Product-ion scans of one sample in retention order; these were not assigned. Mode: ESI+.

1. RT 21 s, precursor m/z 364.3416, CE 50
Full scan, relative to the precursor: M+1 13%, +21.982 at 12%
strong (>30%): 52.559 54.935 65.579 80.192 147.957 265.925

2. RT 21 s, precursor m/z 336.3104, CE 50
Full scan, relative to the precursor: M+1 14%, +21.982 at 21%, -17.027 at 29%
strong (>30%): 52.110 118.573 146.670 155.792 303.056 330.817

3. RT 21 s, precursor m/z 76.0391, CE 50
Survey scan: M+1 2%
strong (>30%): 46.482 76.040

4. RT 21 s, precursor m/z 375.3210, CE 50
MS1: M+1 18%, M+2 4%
strong (>30%): 85.054 92.928 94.058 140.104

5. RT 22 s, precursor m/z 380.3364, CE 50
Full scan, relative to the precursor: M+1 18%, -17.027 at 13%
strong (>30%): 50.996 58.996 106.931 192.126 197.979 364.881

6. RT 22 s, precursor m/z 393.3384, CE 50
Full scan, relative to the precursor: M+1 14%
strong (>30%): 322.252
medium (5-30%): 201.081 218.744 236.148 251.167 336.257

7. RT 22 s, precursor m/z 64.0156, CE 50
strong (>30%): 48.377 56.421 56.663 58.615

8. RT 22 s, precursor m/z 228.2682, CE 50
strong (>30%): 57.070 67.054 95.086 228.270

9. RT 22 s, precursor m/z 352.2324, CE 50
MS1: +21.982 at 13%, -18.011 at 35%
strong (>30%): 61.233 83.218 94.938 95.014 226.435

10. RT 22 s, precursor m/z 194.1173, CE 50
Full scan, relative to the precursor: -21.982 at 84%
strong (>30%): 58.065 135.044 194.118
medium (5-30%): 107.049

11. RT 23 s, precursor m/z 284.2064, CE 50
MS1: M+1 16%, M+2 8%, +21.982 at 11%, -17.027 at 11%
strong (>30%): 73.529 79.789 81.451 162.447 190.943 278.622

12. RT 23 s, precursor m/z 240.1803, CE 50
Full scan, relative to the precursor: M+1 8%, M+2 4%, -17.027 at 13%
strong (>30%): 62.770 81.170 103.702 137.239

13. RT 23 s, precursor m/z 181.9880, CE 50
strong (>30%): 45.708 78.389 86.378 164.982

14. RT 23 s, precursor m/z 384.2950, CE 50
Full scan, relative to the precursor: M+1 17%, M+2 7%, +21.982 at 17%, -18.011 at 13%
strong (>30%): 59.049 63.202 69.710 81.878 91.848 170.244 237.005

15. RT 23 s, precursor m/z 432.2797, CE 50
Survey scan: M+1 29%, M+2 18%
strong (>30%): 68.798 88.261 88.763 89.060 122.502 148.790 185.379 230.244 279.532 425.665

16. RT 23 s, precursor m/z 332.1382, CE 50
strong (>30%): 58.065 91.054
medium (5-30%): 240.268

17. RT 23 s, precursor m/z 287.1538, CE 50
strong (>30%): 81.070 97.005 111.020 177.067 180.081 181.090
medium (5-30%): 65.943 97.922 241.774

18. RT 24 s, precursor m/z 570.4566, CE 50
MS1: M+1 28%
strong (>30%): 88.018 89.060 94.928 139.897

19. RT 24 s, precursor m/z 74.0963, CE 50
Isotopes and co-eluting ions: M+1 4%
strong (>30%): 74.096
medium (5-30%): 46.065

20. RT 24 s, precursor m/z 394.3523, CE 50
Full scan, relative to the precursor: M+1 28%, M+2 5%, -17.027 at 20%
strong (>30%): 92.974 93.926 134.098 159.975 323.255 394.348

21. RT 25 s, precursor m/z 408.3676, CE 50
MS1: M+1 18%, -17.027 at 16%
strong (>30%): 62.379 89.060 178.208

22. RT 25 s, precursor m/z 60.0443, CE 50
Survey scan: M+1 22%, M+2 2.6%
strong (>30%): 43.018 60.044
weak (<5%): 42.034

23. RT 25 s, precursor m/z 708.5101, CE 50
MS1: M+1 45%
strong (>30%): 327.078 383.139 439.204 495.265 551.324 607.393
medium (5-30%): 243.999 479.933 632.130

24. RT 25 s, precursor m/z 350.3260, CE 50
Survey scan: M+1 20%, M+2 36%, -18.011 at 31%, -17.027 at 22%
strong (>30%): 74.956 94.420 99.684 164.065

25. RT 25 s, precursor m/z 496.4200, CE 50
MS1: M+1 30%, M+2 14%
strong (>30%): 58.354 89.060 100.292 387.840

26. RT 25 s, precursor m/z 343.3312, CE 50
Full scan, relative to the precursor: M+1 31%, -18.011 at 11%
strong (>30%): 81.964 95.005 114.897 145.025

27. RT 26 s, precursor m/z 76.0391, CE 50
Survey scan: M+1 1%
strong (>30%): 76.039
medium (5-30%): 41.360 45.306 62.118

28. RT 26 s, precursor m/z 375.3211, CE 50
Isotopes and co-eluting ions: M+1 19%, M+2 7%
strong (>30%): 57.567 142.006 150.646 246.841

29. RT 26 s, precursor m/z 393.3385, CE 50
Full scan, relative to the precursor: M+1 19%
strong (>30%): 322.252
medium (5-30%): 116.874 157.041 251.167 266.182

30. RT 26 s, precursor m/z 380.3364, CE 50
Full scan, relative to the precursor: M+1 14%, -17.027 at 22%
strong (>30%): 80.516 130.491 202.049 356.032

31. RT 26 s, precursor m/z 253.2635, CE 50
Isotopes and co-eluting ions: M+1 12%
strong (>30%): 253.264
medium (5-30%): 65.157

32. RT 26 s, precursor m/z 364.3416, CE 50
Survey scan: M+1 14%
strong (>30%): 50.123 55.784 116.359 117.875 182.481 231.725 238.685

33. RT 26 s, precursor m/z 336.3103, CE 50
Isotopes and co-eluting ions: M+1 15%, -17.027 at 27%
strong (>30%): 61.517 78.879 79.460 108.150 136.169 169.108 177.433 184.675

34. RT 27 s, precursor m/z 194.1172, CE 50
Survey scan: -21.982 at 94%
strong (>30%): 58.065 135.044 194.118
medium (5-30%): 107.049

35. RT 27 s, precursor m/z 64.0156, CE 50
strong (>30%): 51.003 55.946

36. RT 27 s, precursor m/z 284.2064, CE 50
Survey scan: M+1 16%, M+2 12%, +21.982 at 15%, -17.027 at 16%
strong (>30%): 103.406 198.363

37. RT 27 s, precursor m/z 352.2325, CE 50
strong (>30%): 52.798 62.827 102.190 126.991 195.207

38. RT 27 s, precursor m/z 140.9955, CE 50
strong (>30%): 45.013 55.195 56.329 83.487 116.973

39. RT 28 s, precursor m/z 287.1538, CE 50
strong (>30%): 177.067 180.081
medium (5-30%): 81.070 111.020 111.153 162.069 181.089 228.057

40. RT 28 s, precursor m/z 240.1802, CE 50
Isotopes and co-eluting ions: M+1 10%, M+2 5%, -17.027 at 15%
strong (>30%): 60.440 74.683 84.411 98.652 197.318

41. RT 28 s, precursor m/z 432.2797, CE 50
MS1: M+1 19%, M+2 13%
strong (>30%): 94.904 162.952 233.261 283.708

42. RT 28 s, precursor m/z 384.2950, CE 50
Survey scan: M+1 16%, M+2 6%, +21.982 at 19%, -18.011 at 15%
strong (>30%): 59.049 166.119 315.031 376.848

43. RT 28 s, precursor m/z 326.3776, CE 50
strong (>30%): 52.719 53.698 57.742 74.001 144.373 217.904 326.377

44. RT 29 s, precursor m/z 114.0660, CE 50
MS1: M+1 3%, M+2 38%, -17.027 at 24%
strong (>30%): 44.049 114.066

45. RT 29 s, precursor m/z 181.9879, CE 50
strong (>30%): 44.062 59.379 77.427 96.149 107.275 111.681 144.603

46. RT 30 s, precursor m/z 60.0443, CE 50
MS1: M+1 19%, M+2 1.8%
strong (>30%): 43.018 60.044
weak (<5%): 42.034

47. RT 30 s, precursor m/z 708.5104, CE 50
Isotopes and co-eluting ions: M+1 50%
strong (>30%): 327.077 383.141 439.202 495.264 551.329 607.393
medium (5-30%): 161.023 196.023 205.996 325.335

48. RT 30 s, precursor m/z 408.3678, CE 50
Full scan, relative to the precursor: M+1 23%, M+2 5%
strong (>30%): 149.162 171.872 247.767 248.764

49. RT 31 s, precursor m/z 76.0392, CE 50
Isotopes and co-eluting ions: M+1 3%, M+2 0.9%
strong (>30%): 48.836 59.922 69.963 76.039

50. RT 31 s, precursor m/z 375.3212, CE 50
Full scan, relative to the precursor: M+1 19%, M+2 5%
strong (>30%): 54.042 57.958 66.431 73.853 78.751 92.093 176.389

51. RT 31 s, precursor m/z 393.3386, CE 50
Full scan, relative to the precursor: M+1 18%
strong (>30%): 251.168 322.252
medium (5-30%): 121.028 137.841 250.159

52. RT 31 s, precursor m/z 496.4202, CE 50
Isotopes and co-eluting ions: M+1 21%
strong (>30%): 57.454 89.060 99.611

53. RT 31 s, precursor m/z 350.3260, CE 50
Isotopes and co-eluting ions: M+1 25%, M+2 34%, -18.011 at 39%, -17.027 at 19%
strong (>30%): 62.051 65.062 111.914 117.985 122.158 124.131 151.834 188.083 199.051 207.763

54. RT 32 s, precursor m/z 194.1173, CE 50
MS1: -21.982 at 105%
strong (>30%): 58.065 107.050 135.044 194.118
medium (5-30%): 181.218

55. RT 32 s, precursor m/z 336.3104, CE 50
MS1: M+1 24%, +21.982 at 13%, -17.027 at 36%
strong (>30%): 56.209 67.566

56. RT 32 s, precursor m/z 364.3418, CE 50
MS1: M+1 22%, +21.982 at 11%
strong (>30%): 51.599 78.500 110.559 113.255 159.353 318.477

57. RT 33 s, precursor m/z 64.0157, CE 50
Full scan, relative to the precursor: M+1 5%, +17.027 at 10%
strong (>30%): 40.682

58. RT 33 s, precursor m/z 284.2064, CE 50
strong (>30%): 52.220 57.340 66.700 77.397 92.917 101.582 154.419

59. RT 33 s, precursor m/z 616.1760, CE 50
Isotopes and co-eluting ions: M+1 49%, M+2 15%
strong (>30%): 252.031 498.152 529.721 557.164 616.175

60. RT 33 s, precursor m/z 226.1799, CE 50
strong (>30%): 55.422 74.255 74.934 77.148 123.952 168.328 189.955

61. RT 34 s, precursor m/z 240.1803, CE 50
strong (>30%): 51.827 72.451 85.656 101.645 112.991 149.444

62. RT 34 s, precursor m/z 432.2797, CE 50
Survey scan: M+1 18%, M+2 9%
strong (>30%): 97.310 176.892

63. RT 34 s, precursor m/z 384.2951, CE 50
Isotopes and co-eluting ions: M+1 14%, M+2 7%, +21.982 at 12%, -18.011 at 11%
strong (>30%): 54.096 73.315 93.793 171.618 193.183 225.441 377.329

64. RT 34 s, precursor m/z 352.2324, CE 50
strong (>30%): 69.132 73.230 76.514 99.699 122.723 134.634 298.839

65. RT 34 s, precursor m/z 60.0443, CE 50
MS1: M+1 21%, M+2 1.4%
strong (>30%): 43.018 60.044
weak (<5%): 42.034

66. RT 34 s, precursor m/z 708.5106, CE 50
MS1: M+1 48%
strong (>30%): 327.077 383.141 439.204 495.265 551.330 607.392
medium (5-30%): 147.118 251.048 493.309 641.011

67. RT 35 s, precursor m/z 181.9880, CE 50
strong (>30%): 60.609 107.173 111.319

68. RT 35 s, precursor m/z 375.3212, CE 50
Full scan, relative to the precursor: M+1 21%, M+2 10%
strong (>30%): 72.923 77.722 166.222 352.737

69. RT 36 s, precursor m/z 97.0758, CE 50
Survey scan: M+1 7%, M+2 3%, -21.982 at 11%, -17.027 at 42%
strong (>30%): 97.076
medium (5-30%): 50.320

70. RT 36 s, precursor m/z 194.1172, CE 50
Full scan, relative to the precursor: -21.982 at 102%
strong (>30%): 58.065 135.044 194.117
medium (5-30%): 46.402 56.824 75.786 88.170 89.129 160.516 180.626

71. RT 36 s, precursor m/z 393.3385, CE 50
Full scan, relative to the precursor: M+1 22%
strong (>30%): 322.253
medium (5-30%): 71.972 251.167 306.846

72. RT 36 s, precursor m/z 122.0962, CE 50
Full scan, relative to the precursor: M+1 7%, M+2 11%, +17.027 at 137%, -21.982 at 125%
strong (>30%): 122.096
weak (<5%): 74.036

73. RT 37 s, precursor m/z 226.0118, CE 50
strong (>30%): 87.271 87.711 93.769 146.460 194.733

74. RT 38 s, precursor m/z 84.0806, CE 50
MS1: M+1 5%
strong (>30%): 42.034

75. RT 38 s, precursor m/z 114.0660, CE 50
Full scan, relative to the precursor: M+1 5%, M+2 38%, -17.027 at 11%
strong (>30%): 44.049 114.066
medium (5-30%): 75.878

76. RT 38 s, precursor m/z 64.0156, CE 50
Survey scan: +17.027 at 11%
strong (>30%): 45.402 45.474 46.456 46.806 50.473 50.533 56.505 56.932 57.977 61.328

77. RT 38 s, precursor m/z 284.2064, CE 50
strong (>30%): 51.390 73.498 93.978 120.323 150.970 195.899

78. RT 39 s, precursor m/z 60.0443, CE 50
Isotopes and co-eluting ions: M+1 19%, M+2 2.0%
strong (>30%): 43.018 60.044
weak (<5%): 42.034

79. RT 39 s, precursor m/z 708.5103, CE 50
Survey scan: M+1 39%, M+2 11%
strong (>30%): 327.078 383.139 439.205 495.265 551.329
medium (5-30%): 103.909 115.903 251.046 307.311 607.392

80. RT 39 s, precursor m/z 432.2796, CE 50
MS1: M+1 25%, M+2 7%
strong (>30%): 53.477 60.521 69.417 89.060 101.766 113.971 162.696

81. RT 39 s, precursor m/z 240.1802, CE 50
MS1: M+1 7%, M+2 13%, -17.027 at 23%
strong (>30%): 55.526 72.237 79.079 89.060 94.771 101.399 112.470

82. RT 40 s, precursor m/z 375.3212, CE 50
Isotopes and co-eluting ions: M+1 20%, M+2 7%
strong (>30%): 61.326 65.510 73.677 79.623 85.487 125.138 171.753 224.405

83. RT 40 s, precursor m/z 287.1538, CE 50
strong (>30%): 97.005 177.067 180.081
medium (5-30%): 181.088

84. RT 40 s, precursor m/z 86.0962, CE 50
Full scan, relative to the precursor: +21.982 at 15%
strong (>30%): 50.431 86.097

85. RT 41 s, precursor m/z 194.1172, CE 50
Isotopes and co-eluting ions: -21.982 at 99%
strong (>30%): 107.049 135.044 194.118
medium (5-30%): 58.065 77.032

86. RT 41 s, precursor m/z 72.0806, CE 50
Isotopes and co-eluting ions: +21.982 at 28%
strong (>30%): 72.081

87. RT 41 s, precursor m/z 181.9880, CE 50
strong (>30%): 45.854 62.569 69.750 102.030 108.953 122.606

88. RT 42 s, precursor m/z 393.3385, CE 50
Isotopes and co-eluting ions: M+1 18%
strong (>30%): 251.167 322.252
medium (5-30%): 78.893 353.662

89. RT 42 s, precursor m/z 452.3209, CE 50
strong (>30%): 89.060 101.358 137.537

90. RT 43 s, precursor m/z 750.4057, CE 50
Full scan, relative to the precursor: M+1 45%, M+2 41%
strong (>30%): 693.350 709.379 750.408
medium (5-30%): 147.117 219.093 299.025 331.146 471.151 487.183 677.316

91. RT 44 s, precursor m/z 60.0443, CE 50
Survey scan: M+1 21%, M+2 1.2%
strong (>30%): 43.018 60.044
weak (<5%): 42.034

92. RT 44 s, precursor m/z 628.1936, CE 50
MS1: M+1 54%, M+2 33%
strong (>30%): 73.047 225.044 285.010 355.071
medium (5-30%): 91.057 114.074 223.064 268.980 281.051 299.063

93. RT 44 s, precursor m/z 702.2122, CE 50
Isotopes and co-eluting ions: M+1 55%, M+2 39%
strong (>30%): 91.057 149.046 225.043 266.999 281.050 283.031 285.010 299.063 355.069 359.030

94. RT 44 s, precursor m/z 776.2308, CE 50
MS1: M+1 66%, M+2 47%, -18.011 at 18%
strong (>30%): 91.057 114.074 223.063 225.044 268.979 281.050 285.011 299.062 355.071 750.757

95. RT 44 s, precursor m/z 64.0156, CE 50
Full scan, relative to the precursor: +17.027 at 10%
strong (>30%): 46.702 47.905 48.986 52.858 56.175 57.414 61.043 61.648 61.976 62.270

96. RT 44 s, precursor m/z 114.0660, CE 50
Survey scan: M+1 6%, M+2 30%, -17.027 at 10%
strong (>30%): 44.049 114.066
medium (5-30%): 68.050 72.081

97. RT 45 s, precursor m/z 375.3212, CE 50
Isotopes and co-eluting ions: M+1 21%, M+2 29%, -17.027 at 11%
strong (>30%): 110.123 215.447

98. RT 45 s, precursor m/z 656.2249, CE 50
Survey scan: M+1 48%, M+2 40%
strong (>30%): 78.356 88.534 93.769 113.264 120.747 127.212 252.212

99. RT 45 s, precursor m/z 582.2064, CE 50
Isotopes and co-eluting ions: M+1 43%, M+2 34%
strong (>30%): 84.337 93.768 109.340 112.358 135.959

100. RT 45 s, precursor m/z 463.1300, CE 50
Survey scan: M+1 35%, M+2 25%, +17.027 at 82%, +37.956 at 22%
strong (>30%): 74.672 75.743 112.252 175.965 291.733 329.559

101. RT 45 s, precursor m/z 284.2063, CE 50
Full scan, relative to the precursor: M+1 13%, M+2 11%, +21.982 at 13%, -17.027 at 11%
strong (>30%): 57.386 223.860 226.479

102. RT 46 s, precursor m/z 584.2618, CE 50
strong (>30%): 299.139
medium (5-30%): 225.102 240.123 271.143 300.143

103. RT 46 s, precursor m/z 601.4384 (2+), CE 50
strong (>30%): 153.644 229.685 1085.950

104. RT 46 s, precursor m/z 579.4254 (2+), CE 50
strong (>30%): 133.045 133.086 153.682 154.835 167.532 189.061 306.447 547.357 954.713 1002.060

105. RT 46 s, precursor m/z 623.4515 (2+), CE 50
strong (>30%): 192.958 1243.196

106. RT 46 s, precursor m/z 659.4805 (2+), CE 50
strong (>30%): 164.831 227.017 263.491 298.865

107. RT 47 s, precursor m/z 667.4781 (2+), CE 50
strong (>30%): 315.749 414.465

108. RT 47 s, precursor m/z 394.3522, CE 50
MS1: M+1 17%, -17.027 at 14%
strong (>30%): 57.070 89.060 96.067 166.086 182.206 394.349

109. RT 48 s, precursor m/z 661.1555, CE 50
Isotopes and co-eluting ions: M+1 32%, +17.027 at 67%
strong (>30%): 485.140 497.146 498.152 543.143 544.156 557.161 617.184
medium (5-30%): 484.134 539.157 602.159

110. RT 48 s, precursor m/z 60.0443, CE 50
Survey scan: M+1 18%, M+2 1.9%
strong (>30%): 43.018 60.044
weak (<5%): 42.034

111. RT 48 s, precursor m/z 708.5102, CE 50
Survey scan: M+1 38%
strong (>30%): 327.078 383.139 439.202 495.266 551.329 607.392
medium (5-30%): 81.903 91.054 251.048

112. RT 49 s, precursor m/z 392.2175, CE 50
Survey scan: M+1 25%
strong (>30%): 255.113 283.109

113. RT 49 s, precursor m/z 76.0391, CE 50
strong (>30%): 50.804 76.039

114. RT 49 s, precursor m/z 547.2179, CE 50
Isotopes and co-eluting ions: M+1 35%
strong (>30%): 71.366 98.004 138.198 409.937

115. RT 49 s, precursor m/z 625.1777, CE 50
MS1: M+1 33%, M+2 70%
strong (>30%): 491.121 492.128 493.133 506.142 552.151 565.157 566.163 625.175
medium (5-30%): 505.133 507.149

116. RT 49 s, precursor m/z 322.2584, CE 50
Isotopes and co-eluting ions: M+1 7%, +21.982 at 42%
strong (>30%): 57.558 72.014 83.421 87.705 118.613 140.881 218.355 228.429

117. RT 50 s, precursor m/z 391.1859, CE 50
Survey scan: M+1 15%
strong (>30%): 100.034 197.116 218.102 307.047 348.077

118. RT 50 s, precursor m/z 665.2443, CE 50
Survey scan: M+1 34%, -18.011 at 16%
strong (>30%): 94.863 187.088 188.070 243.114 315.135 346.376 444.801 447.192 497.268

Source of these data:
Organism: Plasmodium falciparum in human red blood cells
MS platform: Thermo Orbitrap Exploris 240
Dose: 41 µM
Material: red blood cells
Strain: PfD7-GFP
Health: infected
Time: 8 h
This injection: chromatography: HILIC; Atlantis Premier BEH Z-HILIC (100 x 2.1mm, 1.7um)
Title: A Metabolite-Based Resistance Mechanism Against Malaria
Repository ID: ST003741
